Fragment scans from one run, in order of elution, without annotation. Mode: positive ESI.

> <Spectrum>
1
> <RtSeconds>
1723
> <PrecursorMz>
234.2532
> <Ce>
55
Peak	Product m/z	Abund
1	65.9393	83
2	69.9119	72
3	178.2063	100
4	227.0908	96

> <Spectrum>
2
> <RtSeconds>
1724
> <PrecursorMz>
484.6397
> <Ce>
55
Peak	Product m/z	Abund
1	57.3692	81
2	65.1087	100
3	69.1123	81
4	82.2679	76
5	82.9968	74
6	103.7969	84
7	127.0146	85
8	147.7418	77

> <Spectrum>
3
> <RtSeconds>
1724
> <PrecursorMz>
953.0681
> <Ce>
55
Peak	Product m/z	Abund
1	100.3851	75
2	105.6076	74
3	147.7961	77
4	185.3790	68
5	199.2616	100
6	384.2023	92
7	850.7177	89

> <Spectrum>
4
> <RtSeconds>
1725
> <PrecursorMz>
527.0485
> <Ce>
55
Peak	Product m/z	Abund
1	209.0205	100
2	211.2190	76
3	355.0904	75
4	446.4718	94

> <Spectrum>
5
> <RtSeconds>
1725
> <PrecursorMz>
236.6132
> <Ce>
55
Peak	Product m/z	Abund
1	50.7684	82
2	139.6023	100

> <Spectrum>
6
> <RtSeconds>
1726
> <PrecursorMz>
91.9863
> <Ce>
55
Peak	Product m/z	Abund
1	58.5841	100
2	60.1665	95

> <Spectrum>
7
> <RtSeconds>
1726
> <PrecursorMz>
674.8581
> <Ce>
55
Peak	Product m/z	Abund
1	63.4180	81
2	65.4578	65
3	69.1478	66
4	82.7471	75
5	83.1379	100
6	107.1090	72
7	207.4669	79
8	270.2665	89

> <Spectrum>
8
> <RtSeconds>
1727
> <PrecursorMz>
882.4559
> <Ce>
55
Peak	Product m/z	Abund
1	167.0996	98
2	363.2570	84
3	450.0960	96
4	455.4915	100
5	458.3149	97
6	615.8129	99
7	827.2158	90

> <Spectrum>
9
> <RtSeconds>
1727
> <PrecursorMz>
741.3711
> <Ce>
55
Peak	Product m/z	Abund
1	108.8563	83
2	110.0680	85
3	115.8491	94
4	214.7862	100

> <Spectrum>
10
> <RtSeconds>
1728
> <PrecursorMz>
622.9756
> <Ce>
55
Peak	Product m/z	Abund
1	329.7300	90
2	363.1963	100
3	397.8436	81
4	478.0130	95

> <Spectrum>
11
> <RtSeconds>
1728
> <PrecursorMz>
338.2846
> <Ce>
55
Peak	Product m/z	Abund
1	84.0607	86
2	94.0548	90
3	135.0597	96
4	148.8313	94
5	212.2588	92
6	216.1033	100

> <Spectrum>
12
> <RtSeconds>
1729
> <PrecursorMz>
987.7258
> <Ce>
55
Peak	Product m/z	Abund
1	101.9738	91
2	501.2458	96
3	677.4802	84
4	900.5380	88
5	964.0207	100

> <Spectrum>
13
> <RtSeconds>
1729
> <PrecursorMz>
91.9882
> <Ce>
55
Peak	Product m/z	Abund
1	64.0077	71
2	64.2507	73
3	69.6793	70
4	85.0977	83
5	88.7522	100
6	89.5842	72

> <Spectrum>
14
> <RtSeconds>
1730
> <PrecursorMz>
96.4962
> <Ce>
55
Peak	Product m/z	Abund
1	81.9454	92
2	84.0979	100
3	86.8289	96

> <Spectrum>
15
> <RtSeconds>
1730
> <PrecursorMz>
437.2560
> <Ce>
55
Peak	Product m/z	Abund
1	79.1126	94
2	93.9560	87
3	103.9338	77
4	278.9298	100
5	326.1772	99

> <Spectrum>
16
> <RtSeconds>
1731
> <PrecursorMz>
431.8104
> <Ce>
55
Peak	Product m/z	Abund
1	90.9562	77
2	97.1200	78
3	122.0290	88
4	295.9048	83
5	337.9749	100
6	408.3080	84

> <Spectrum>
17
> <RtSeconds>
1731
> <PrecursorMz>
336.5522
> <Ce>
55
Peak	Product m/z	Abund
1	50.2297	66
2	53.3252	69
3	59.1856	64
4	65.3944	68
5	74.4278	67
6	75.3635	71
7	80.0617	81
8	82.8950	69
9	95.7612	74
10	113.4710	100
11	118.5348	91
12	130.2252	78
13	212.6494	86

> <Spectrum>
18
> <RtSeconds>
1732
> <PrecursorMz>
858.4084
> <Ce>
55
Peak	Product m/z	Abund
1	101.0873	76
2	306.7072	87
3	429.1356	97
4	514.3290	97
5	567.9807	100

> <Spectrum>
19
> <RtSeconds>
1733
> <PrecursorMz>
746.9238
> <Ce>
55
Peak	Product m/z	Abund
1	364.7976	98
2	531.7092	100
3	563.3478	96
4	639.6682	94

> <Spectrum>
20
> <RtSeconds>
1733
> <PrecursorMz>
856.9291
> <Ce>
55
Peak	Product m/z	Abund
1	164.1014	75
2	182.1005	77
3	191.9579	82
4	258.9814	79
5	315.9303	100
6	410.8217	94
7	739.8445	87

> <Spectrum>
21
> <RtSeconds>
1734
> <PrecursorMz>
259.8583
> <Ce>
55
Peak	Product m/z	Abund
1	53.8417	82
2	59.9765	74
3	61.9863	84
4	68.8762	95
5	85.1655	100
6	172.3627	89
7	225.0113	97

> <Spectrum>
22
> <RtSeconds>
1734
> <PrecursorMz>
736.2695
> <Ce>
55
Peak	Product m/z	Abund
1	76.8886	71
2	85.8693	85
3	135.0329	82
4	674.9254	100

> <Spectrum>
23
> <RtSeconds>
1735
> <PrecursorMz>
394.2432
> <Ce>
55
Peak	Product m/z	Abund
1	63.2217	75
2	110.7268	86
3	340.8559	100

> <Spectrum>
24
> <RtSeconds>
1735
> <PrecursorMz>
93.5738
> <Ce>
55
Peak	Product m/z	Abund
1	52.2757	82
2	61.0517	83
3	68.0095	84
4	86.8218	100

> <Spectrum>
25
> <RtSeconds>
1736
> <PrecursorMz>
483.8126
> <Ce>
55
Peak	Product m/z	Abund
1	70.4816	71
2	85.5410	73
3	86.1241	66
4	124.7394	79
5	370.2143	100

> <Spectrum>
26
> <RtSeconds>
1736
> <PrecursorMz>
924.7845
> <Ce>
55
Peak	Product m/z	Abund
1	72.8833	95
2	94.0307	100
3	111.9942	96
4	190.2095	98
5	216.8071	98

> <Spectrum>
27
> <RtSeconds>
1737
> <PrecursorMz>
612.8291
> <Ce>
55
Peak	Product m/z	Abund
1	112.0652	82
2	134.8508	89
3	183.8232	100
4	238.2565	74
5	264.2064	74
6	306.1669	88
7	393.3719	85
8	473.9983	94

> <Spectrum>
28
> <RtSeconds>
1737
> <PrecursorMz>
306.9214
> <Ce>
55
Peak	Product m/z	Abund
1	70.2258	71
2	109.8774	100
3	142.5222	91

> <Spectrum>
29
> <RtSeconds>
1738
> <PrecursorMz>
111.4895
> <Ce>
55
Peak	Product m/z	Abund
1	63.0714	100
2	73.3679	91

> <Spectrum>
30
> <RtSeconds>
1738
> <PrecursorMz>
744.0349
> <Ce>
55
Peak	Product m/z	Abund
1	55.0495	90
2	65.0368	90
3	221.9567	99
4	273.7872	100

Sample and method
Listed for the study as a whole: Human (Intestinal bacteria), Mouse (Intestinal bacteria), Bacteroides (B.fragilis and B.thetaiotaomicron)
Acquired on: Thermo Q-Exactive HF
Study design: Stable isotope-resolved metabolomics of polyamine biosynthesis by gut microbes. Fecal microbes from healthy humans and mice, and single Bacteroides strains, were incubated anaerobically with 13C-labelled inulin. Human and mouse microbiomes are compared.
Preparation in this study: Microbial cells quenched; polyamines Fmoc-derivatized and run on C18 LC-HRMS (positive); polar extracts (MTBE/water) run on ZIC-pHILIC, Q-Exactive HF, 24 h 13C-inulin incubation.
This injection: method: Fmoc-derivatization-LC-HRMS; treatment: 13C-labelled inulin tracer; time: 24 h; material: culture medium supernatant
Data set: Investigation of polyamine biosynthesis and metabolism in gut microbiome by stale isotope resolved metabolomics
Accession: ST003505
